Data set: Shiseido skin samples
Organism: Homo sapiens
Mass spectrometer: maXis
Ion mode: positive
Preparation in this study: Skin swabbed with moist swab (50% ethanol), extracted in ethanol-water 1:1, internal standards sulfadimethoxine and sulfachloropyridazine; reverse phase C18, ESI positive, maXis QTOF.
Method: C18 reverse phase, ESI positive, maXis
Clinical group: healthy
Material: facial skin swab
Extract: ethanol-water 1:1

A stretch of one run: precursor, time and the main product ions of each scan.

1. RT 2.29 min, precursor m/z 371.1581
131.0293, 2
133.0858, 4
149.0374, 3
175.0536, 8
177.1103, 2
193.0637, 48
194.0649, 3
195.0610, 10
219.0818, 5
263.1061, 17
327.2026, 3
351.1580, 100
351.2287, 3
352.1621, 20
353.1668, 4
369.1655, 6
371.1635, 27

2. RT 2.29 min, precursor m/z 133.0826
89.0595, 100
107.0698, 22
133.0828, 93

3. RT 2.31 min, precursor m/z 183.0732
100.9887, 2
119.0006, 1
126.0450, 3
139.0511, 11
139.1730, 2
152.0560, 4
159.9723, 1
161.0638, 25
163.0246, 2
183.0765, 100

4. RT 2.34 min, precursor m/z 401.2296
89.0598, 53
101.0590, 28
133.0855, 100
134.0936, 7
145.0851, 60
151.0950, 12
177.1123, 24
189.1116, 42
190.1171, 7
195.1215, 30
207.1230, 16
233.0684, 7
239.1447, 8
251.1503, 15
288.2061, 8
295.1755, 8
313.1824, 16
314.1793, 7
321.1151, 8
327.1993, 32
357.2057, 11
365.1472, 80

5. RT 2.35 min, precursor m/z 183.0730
97.9680, 5
130.9641, 2
132.9732, 5
139.0514, 9
140.0684, 3
143.9907, 4
159.9673, 12
161.0647, 14
163.0255, 6
167.9953, 4
168.0566, 5
177.0711, 5
177.9799, 13
181.0367, 1
183.0769, 100

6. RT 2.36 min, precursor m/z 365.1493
165.0549, 29
176.0850, 44
182.0744, 21
211.1208, 25
220.0979, 27
220.1270, 27
233.0270, 22
234.1498, 23
267.1782, 20
270.1150, 27
290.9036, 25
299.0867, 28
302.0297, 20
306.1673, 22
308.1359, 33
317.0988, 27
321.1259, 24
322.1403, 27
346.1226, 20
347.1732, 27
363.1595, 100
363.2642, 22

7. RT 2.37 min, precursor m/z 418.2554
133.0842, 15
145.0857, 5
177.1117, 6
189.1086, 4
195.1242, 2
207.1219, 2
401.2373, 100
402.2414, 15
403.2392, 4

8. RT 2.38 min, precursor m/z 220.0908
126.0403, 1
145.0183, 1
145.0562, 2
152.0564, 3
154.0580, 2
163.0272, 2
164.1008, 1
167.0636, 4
175.0304, 1
176.0689, 5
189.0437, 3
192.0620, 1
193.0284, 2
198.0830, 16
199.0234, 1
199.0876, 1
201.0696, 1
201.1200, 1
203.0499, 1
203.0766, 2
207.0542, 3
220.0941, 100

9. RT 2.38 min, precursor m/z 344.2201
89.0575, 4
112.0564, 3
116.0692, 2
133.0859, 13
158.1199, 2
177.1119, 14
178.1175, 4
192.0991, 6
221.1391, 5
239.1483, 2
283.1730, 3
284.1784, 3
327.2001, 100
328.2047, 12
342.1577, 3
344.2162, 12

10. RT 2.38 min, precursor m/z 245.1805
86.0963, 100
87.0986, 40
125.0634, 38
132.1074, 50
133.1036, 44
134.1397, 8
182.0103, 42
184.0949, 37
184.1335, 7
198.1210, 38
200.1911, 30
210.9924, 21
229.0801, 14
230.0452, 32
234.0918, 34

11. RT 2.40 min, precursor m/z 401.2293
89.0597, 14
90.0652, 11
101.0570, 29
133.0846, 100
134.0945, 7
135.0818, 6
171.0999, 6
177.1135, 15
189.1167, 20
195.1223, 19
203.1407, 9
207.1201, 12
208.1025, 6
221.1375, 14
233.1384, 6
239.1471, 15
242.0630, 8
254.1376, 7
295.1783, 8
314.2071, 9
357.1921, 9
399.1729, 9

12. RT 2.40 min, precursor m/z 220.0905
110.0621, 10
123.0380, 4
132.0420, 10
139.0506, 14
145.0518, 20
152.0565, 10
154.0561, 30
161.0594, 11
162.9841, 11
167.0628, 100
174.0687, 11
176.0655, 20
182.1155, 4
183.0823, 20
184.9625, 7
189.0775, 35
193.0268, 12
198.0827, 91
201.0823, 8
206.0347, 8
209.0657, 6

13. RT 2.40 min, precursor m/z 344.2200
133.0849, 14
134.0896, 4
177.1094, 2
186.0301, 2
211.0841, 2
250.1413, 3
284.1834, 3
296.1484, 3
296.1738, 2
297.1523, 3
326.9198, 2
327.2001, 100
328.2046, 5
342.1701, 6
344.2221, 15

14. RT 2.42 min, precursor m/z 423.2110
169.1321, 49
205.0126, 47
228.1215, 55
247.0403, 47
248.0344, 46
249.0440, 53
263.0605, 45
270.1028, 49
273.1208, 46
276.0662, 50
276.1592, 75
281.1401, 48
293.0686, 87
307.0958, 76
326.1324, 61
337.1002, 100
338.1098, 70
379.1272, 70
382.1193, 54
409.1781, 66
421.1618, 87
421.2389, 93

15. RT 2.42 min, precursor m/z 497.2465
101.0741, 18
181.0858, 15
189.0445, 16
205.0989, 34
233.0618, 37
249.0964, 22
251.0795, 19
257.1158, 28
318.1433, 18
321.1219, 34
357.1798, 15
359.1918, 14
371.2266, 74
409.1701, 100
411.1814, 13
416.2782, 17
428.2799, 14
436.2183, 14
463.1525, 18
477.1500, 14
480.2026, 22
495.1655, 14

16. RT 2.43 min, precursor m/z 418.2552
133.0875, 30
147.0193, 16
170.1171, 16
175.0513, 11
193.0627, 10
194.0679, 11
195.0614, 11
196.0588, 10
199.0655, 11
206.0978, 14
217.0643, 11
264.1111, 12
265.1235, 10
286.1617, 18
371.2276, 44
372.2316, 15
396.1912, 45
397.1894, 16
401.2391, 11
409.1820, 22
416.1988, 23
416.2860, 100

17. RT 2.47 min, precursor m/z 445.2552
89.0587, 12
101.0550, 3
133.0838, 25
145.0828, 13
177.1106, 19
189.1107, 11
195.1214, 6
207.0495, 3
207.1177, 5
233.0700, 9
233.1399, 3
239.1479, 7
251.0784, 5
277.0927, 7
295.1730, 6
321.1197, 4
339.1971, 4
365.1426, 9
371.2246, 14
409.1747, 45
410.1733, 5
445.2618, 100

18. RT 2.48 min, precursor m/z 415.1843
89.0651, 10
133.0859, 13
149.0400, 14
163.0309, 9
175.0533, 30
193.0626, 27
213.0433, 11
252.1516, 10
254.1289, 9
263.1002, 11
279.1272, 31
281.1531, 9
307.1278, 31
335.1226, 10
371.2209, 39
395.1863, 100
395.2310, 10
396.1904, 54
397.1927, 16
399.2121, 10
413.1880, 43
415.1900, 57

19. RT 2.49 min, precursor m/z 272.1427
95.0848, 10
114.0531, 8
123.0777, 3
226.1441, 3
254.1375, 100
255.1408, 14

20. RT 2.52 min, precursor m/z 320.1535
107.0603, 3
116.0748, 3
135.0539, 35
135.1017, 3
163.0490, 100
164.0491, 7
164.0668, 3
181.0594, 32
182.0589, 8
186.0781, 2
193.1469, 3
205.0858, 5
208.1831, 3
218.0999, 3
228.1257, 2
236.1164, 2
237.1263, 3
244.1135, 3
254.9381, 2
302.1608, 14
311.1205, 3
318.1880, 2

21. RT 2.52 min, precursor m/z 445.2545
105.0708, 13
111.0905, 12
133.0849, 83
145.0797, 13
161.0960, 13
177.1120, 46
189.1117, 49
195.1261, 12
233.1287, 14
235.1349, 16
239.1479, 23
240.1556, 13
247.1279, 38
252.1577, 14
259.0711, 15
265.1436, 100
266.1425, 15
283.1779, 16
295.1675, 17
401.2385, 13
427.2407, 14
433.8985, 12

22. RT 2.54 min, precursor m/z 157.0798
95.0839, 12
96.0941, 3
123.0794, 12
124.9895, 1
138.9910, 2
157.0828, 100

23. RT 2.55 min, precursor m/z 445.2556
86.0941, 13
113.0691, 16
161.0573, 15
195.1178, 14
224.0408, 15
227.1016, 32
235.0939, 18
248.0750, 13
249.0423, 18
250.0410, 15
262.1485, 17
265.1402, 17
271.1463, 16
271.1983, 19
307.1364, 23
316.0630, 13
326.2241, 13
341.1452, 14
379.6524, 14
415.2453, 19
428.7713, 17
445.2592, 100

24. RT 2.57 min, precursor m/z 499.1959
189.0446, 3
207.0543, 2
233.0680, 16
251.0757, 6
252.0824, 2
277.0951, 15
278.1018, 2
303.1075, 3
321.1195, 5
347.1373, 3
365.1459, 5
409.1725, 8
415.2530, 2
453.1988, 100
454.2012, 29
455.2000, 8

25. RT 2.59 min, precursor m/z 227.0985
139.0504, 4
152.0614, 4
161.0636, 33
174.0700, 6
183.0771, 51
185.0699, 2
189.0418, 13
193.0661, 3
196.0855, 4
205.0897, 100
207.0527, 24
208.0546, 2
218.0960, 2
225.0618, 2

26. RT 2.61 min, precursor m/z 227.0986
93.0698, 4
100.9890, 4
133.0891, 9
138.0555, 4
139.0465, 5
139.0711, 4
152.0582, 8
155.0665, 4
161.0624, 29
162.0609, 5
178.0148, 3
182.1220, 3
183.0758, 24
189.0407, 13
193.0593, 4
196.0822, 12
198.0954, 5
205.0895, 100
207.0541, 37
207.0861, 4
211.0480, 4
211.1382, 4

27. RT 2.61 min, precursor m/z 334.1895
86.0967, 4
101.0688, 3
102.0537, 6
111.0522, 2
126.0914, 2
129.0643, 5
147.0763, 10
155.1134, 2
160.1316, 100
161.1348, 5
173.1277, 10
175.0704, 20
183.1091, 4
229.1533, 3
247.1643, 16
257.1459, 2
270.1428, 6
288.1530, 2
316.1868, 8
317.1931, 3
334.1945, 30

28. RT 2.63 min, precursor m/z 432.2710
89.0598, 5
120.0836, 2
133.0838, 19
177.1118, 12
221.1368, 5
239.1544, 3
284.1868, 2
327.2021, 3
371.2245, 3
415.2527, 100
416.2566, 21
417.2542, 7

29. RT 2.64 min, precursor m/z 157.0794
86.0918, 2
95.0840, 21
95.1076, 5
97.0663, 3
123.0057, 3
123.0800, 8
130.0372, 1
133.9806, 2
141.0887, 4
157.0829, 100

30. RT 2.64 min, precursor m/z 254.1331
87.1007, 6
95.0844, 23
98.0598, 5
123.0758, 3
126.0536, 6
138.1332, 5
199.0725, 5
208.1327, 91
209.1359, 24
210.1593, 4
216.9411, 5
219.0592, 6
231.0638, 6
234.9520, 21
235.9537, 5
236.0435, 5
236.1369, 7
236.9384, 4
237.1388, 8
239.1559, 7
251.0769, 3
254.1350, 100

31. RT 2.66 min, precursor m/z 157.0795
79.9393, 8
93.0910, 5
95.0843, 35
123.0791, 20
141.0841, 6
157.0821, 100

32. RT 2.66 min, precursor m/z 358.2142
96.0870, 4
138.0968, 5
158.1146, 4
173.0865, 5
213.1370, 4
218.1369, 6
219.0634, 4
228.1284, 5
230.1368, 4
261.0981, 5
263.0780, 5
268.2089, 4
276.1927, 4
296.2292, 4
298.1988, 100
299.2028, 19
331.2060, 4
334.1066, 4
334.2453, 5
342.2226, 5
351.1220, 5
356.2466, 6

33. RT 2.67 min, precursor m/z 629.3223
156.0888, 16
171.0789, 19
233.0693, 19
249.1133, 19
267.0854, 27
271.1999, 18
277.1047, 15
281.1838, 31
315.1267, 18
352.0855, 16
397.1828, 46
431.2090, 17
459.2698, 25
497.2260, 100
513.2000, 34
514.2051, 32
527.0823, 19
545.6798, 17
579.3597, 20
586.2821, 20
610.2648, 17
626.1707, 21

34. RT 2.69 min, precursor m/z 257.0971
113.0617, 26
122.0909, 25
132.9651, 22
138.0326, 66
147.0380, 90
150.9698, 18
160.0481, 100
160.9901, 43
178.1318, 18
178.9957, 30
182.0582, 70
202.9872, 21
204.0675, 28
205.0121, 65
220.9822, 17
223.0337, 22
233.0449, 18
235.0917, 52
247.0413, 16
248.0362, 30
249.0378, 72
250.0348, 15

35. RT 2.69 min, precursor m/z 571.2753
90.0590, 24
120.0797, 38
133.0834, 68
156.0593, 27
184.0555, 23
185.0940, 24
215.1390, 26
239.0876, 29
267.1525, 25
278.1345, 70
296.1471, 31
324.1418, 100
342.1597, 40
368.1711, 46
414.1704, 93
453.2038, 27
459.2772, 99
481.2472, 43
501.2958, 25
525.2889, 48
526.2723, 29
553.2819, 27

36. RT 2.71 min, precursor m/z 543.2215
189.0422, 6
207.0563, 9
219.0997, 3
233.0690, 13
249.1141, 17
251.0799, 6
277.0951, 11
278.0993, 4
303.1112, 7
321.1243, 7
333.1512, 3
336.1187, 3
365.1481, 4
409.1709, 4
428.1268, 3
453.2076, 6
454.2063, 4
497.2244, 100
498.2307, 18
499.2316, 5
541.1817, 3
541.2899, 4

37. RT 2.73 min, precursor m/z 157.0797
84.9597, 2
95.0855, 15
106.9624, 2
123.0780, 6
126.0420, 2
133.9789, 3
141.0899, 1
157.0822, 100

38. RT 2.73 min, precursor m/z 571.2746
157.0744, 30
219.0993, 71
228.0653, 29
232.1272, 23
243.1234, 25
250.1401, 61
269.1072, 29
278.1348, 62
279.1353, 42
296.1475, 51
324.1410, 47
367.0109, 39
414.1721, 90
415.1720, 25
415.2639, 26
435.2498, 28
436.2458, 34
525.2826, 100
526.3007, 25
527.2833, 33
529.0599, 29
529.2812, 33

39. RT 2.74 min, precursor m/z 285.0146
92.0466, 6
108.0428, 19
112.0875, 2
123.0738, 3
152.0584, 4
156.0098, 100
156.0618, 3
157.0103, 4
168.0743, 2
174.0220, 2
174.0661, 4
183.1361, 3
231.0594, 4
254.8944, 2
263.1146, 4
267.0057, 3
280.0455, 2
283.1271, 2
283.1737, 2
285.0167, 81

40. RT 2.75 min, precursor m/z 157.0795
95.0870, 9
123.0802, 12
123.1308, 1
126.0494, 5
141.0886, 1
157.0826, 100

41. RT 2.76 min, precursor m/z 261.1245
116.1086, 60
133.0902, 63
165.0544, 53
166.0828, 71
173.0599, 51
197.1106, 75
206.9553, 63
214.1417, 39
217.0202, 63
217.0897, 100
220.0551, 55
230.9397, 88
239.9357, 49

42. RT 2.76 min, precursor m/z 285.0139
92.0482, 9
108.0415, 21
130.0150, 10
133.0835, 9
135.0389, 10
137.0436, 15
156.0101, 100
156.0339, 12
157.0166, 8
158.0083, 11
181.0479, 10
193.0623, 16
196.0640, 15
196.0797, 12
202.1105, 11
202.9580, 7
233.0671, 7
238.9125, 9
263.1103, 13
264.1023, 10
283.1772, 19
285.0168, 81

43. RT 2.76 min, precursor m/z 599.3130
177.1069, 36
178.0443, 31
227.0369, 28
265.0528, 34
332.1471, 30
345.1608, 47
345.6660, 40
352.1659, 30
407.7355, 55
445.2536, 34
452.2726, 42
462.0697, 40
468.2306, 34
482.9533, 29
525.2706, 29
536.8422, 31
551.2618, 29
555.2831, 31
557.2300, 57
574.9918, 38
596.9108, 31
597.3011, 100

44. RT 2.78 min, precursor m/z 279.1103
89.0588, 6
116.0747, 7
133.0868, 4
138.0122, 6
138.0323, 26
147.0331, 5
160.0454, 34
160.9895, 9
176.9658, 4
177.0029, 4
182.0581, 29
187.0061, 4
190.0485, 6
204.0719, 14
205.0134, 11
206.0172, 4
214.1006, 6
226.0871, 6
235.0938, 5
243.1172, 5
249.0404, 15
279.1137, 100

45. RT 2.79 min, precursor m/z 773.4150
249.1171, 7
271.1287, 100
272.1299, 10
273.1281, 2
365.1487, 2
522.2762, 16
522.7817, 7

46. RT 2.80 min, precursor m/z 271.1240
133.0843, 7
161.0621, 19
174.0707, 5
183.0751, 15
189.0405, 43
193.0607, 4
196.0861, 24
205.0916, 18
207.0521, 34
218.0991, 18
225.0644, 7
227.1020, 26
231.0470, 4
233.0707, 28
235.1015, 5
240.1043, 4
249.1162, 100
250.1103, 4
251.0790, 25
252.0836, 5
253.1182, 13
263.1014, 4

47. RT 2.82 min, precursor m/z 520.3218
89.0592, 8
131.0339, 4
133.0862, 28
134.0905, 3
177.1097, 17
177.1514, 3
221.1364, 5
264.0155, 4
339.1600, 3
357.1786, 6
399.0255, 3
415.7937, 3
454.4608, 4
459.2133, 3
466.7617, 3
477.2650, 4
483.4402, 3
503.3067, 100
504.3058, 28
505.3166, 4
507.4989, 6
508.5170, 4

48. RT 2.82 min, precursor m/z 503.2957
89.0606, 31
133.0853, 100
135.0923, 9
177.1109, 84
200.0845, 9
201.0736, 7
219.1255, 13
221.1344, 30
249.1478, 10
283.1765, 9
293.1555, 9
321.1667, 8
337.1093, 9
344.0923, 8
369.2503, 8
415.2563, 15
439.1210, 9
459.2738, 11
463.1181, 8
471.8247, 8
487.2810, 14
489.5037, 9

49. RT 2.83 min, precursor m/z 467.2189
158.1163, 38
197.1198, 14
205.0951, 16
249.1259, 16
267.1477, 18
274.0579, 14
308.1159, 17
309.1371, 13
312.1424, 100
337.9902, 17
351.1233, 15
386.1594, 17
423.1665, 14
426.2058, 19
439.7214, 18
449.2143, 14
464.2449, 15
464.2888, 15
465.1626, 18
465.2220, 20
465.2658, 26
465.3093, 14

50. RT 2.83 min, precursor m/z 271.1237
95.0839, 44
112.0391, 56
158.1190, 35
161.0361, 30
189.0488, 36
196.0810, 77
204.0584, 47
207.0422, 69
211.0200, 45
215.0211, 29
224.1227, 31
225.1627, 31
232.0823, 35
234.9479, 55
235.9483, 34
236.8935, 45
249.1181, 29
252.1231, 86
252.9600, 76
253.1165, 100
253.1428, 52
254.1274, 34

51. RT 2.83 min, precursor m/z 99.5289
99.0032, 100

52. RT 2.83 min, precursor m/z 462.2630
147.0472, 65
229.1556, 55
245.2036, 59
247.1439, 44
251.0842, 64
254.1552, 47
271.1322, 49
277.1549, 56
279.1336, 47
331.1682, 60
363.0872, 54
388.1871, 43
409.2177, 46
409.2488, 46
415.2574, 100
419.2271, 45
429.1951, 49
437.2144, 58
459.2397, 63
460.0455, 52
460.2732, 84
460.6940, 43

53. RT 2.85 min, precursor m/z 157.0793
95.0838, 19
107.9649, 3
123.0800, 3
138.9901, 2
157.0821, 100

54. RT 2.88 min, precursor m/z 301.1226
89.0602, 19
121.1152, 21
134.0906, 27
137.0555, 24
138.0346, 35
158.1052, 19
159.0664, 26
160.0455, 21
160.0625, 23
189.0103, 24
201.0017, 22
203.0816, 22
209.0088, 22
221.0840, 22
223.0667, 21
226.0848, 26
237.0292, 30
248.0993, 30
270.1029, 20
278.0815, 21
283.1761, 100
287.0907, 21

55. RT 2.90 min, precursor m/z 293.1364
90.0629, 39
95.0836, 43
139.0551, 41
157.0802, 100
161.0637, 49
179.1169, 55
205.0978, 51
207.0449, 30
221.0433, 30
225.0646, 31
227.1361, 37
233.0716, 28
240.1111, 48
249.1203, 27
251.0733, 28
254.1471, 27
257.0876, 34
259.0816, 37
271.1324, 97
272.1218, 43
274.1616, 27
277.0898, 40

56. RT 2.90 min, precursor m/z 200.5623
95.0825, 73
110.9754, 67
123.1129, 27
128.9843, 26
142.0630, 47
146.9939, 48
153.0460, 56
155.0634, 51
158.1245, 44
165.0018, 61
170.0122, 100
174.0641, 49
178.0664, 32
180.1301, 48
182.0930, 30
183.0201, 70
183.1372, 29
185.0193, 31
188.0274, 20
189.0058, 26
196.0729, 35

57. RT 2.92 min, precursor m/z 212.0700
78.9831, 22
100.9907, 64
114.0530, 56
115.9970, 34
119.0011, 55
133.0819, 45
170.9598, 100
176.9640, 35
176.9948, 61
183.0205, 31
183.0689, 67
188.0328, 34
195.1076, 42
195.1261, 55
201.0258, 24
201.0645, 37
206.0277, 55
207.0232, 54
208.1311, 59
210.0243, 41
210.0740, 55

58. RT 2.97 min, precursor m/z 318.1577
112.0730, 11
133.0824, 18
146.9949, 10
157.0849, 19
163.1463, 25
165.0084, 13
201.1242, 9
208.1299, 21
216.0840, 100
217.8573, 24
228.1182, 16
234.0989, 28
237.0593, 13
249.9855, 33
288.1381, 17
294.0777, 23
300.1432, 14
304.1204, 19
307.1308, 19
316.1582, 75
316.1959, 24
316.2518, 11

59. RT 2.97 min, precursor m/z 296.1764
89.0596, 91
121.0213, 15
133.0849, 100
159.0624, 6
177.1126, 39
181.0475, 20
199.9969, 20
205.0864, 31
219.1193, 14
221.1351, 15
234.1121, 20
250.1042, 21
252.1934, 28
253.1216, 11
266.1607, 16
278.0920, 15
283.1050, 26
283.1698, 44
294.1755, 17

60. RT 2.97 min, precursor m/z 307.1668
85.0637, 10
89.0575, 37
101.0983, 13
131.0677, 10
156.0802, 11
166.0883, 9
177.1111, 11
181.0473, 6
188.1026, 13
221.1357, 7
239.1427, 11
243.0038, 11
248.1209, 7
250.8670, 10
263.1214, 17
271.1541, 7
283.1241, 11
289.1424, 8
295.0702, 8
305.0965, 9
305.1588, 100
305.2020, 6

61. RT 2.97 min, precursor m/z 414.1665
95.0840, 11
158.1192, 10
166.0490, 24
167.0312, 10
211.0590, 8
234.1481, 15
250.1417, 9
254.1392, 26
255.1386, 25
260.1234, 12
262.1456, 11
278.1359, 34
280.1517, 9
306.1270, 16
308.1526, 10
324.1426, 100
325.1442, 21
326.0657, 11
326.1594, 18
396.1622, 42
398.1807, 33
412.2481, 18

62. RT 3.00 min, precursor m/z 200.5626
109.0964, 81
114.0964, 100
134.9806, 90
161.0107, 71
176.9789, 47
183.0681, 87
194.9850, 66
195.8287, 19
199.0528, 77

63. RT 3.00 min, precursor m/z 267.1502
89.0589, 61
93.0725, 80
115.0737, 63
191.0532, 41
209.1176, 65
219.0157, 68
220.1287, 81
226.9944, 71
227.0365, 53
230.1147, 70
246.2020, 23
250.1266, 58
250.9999, 45
251.7905, 100
253.8063, 10
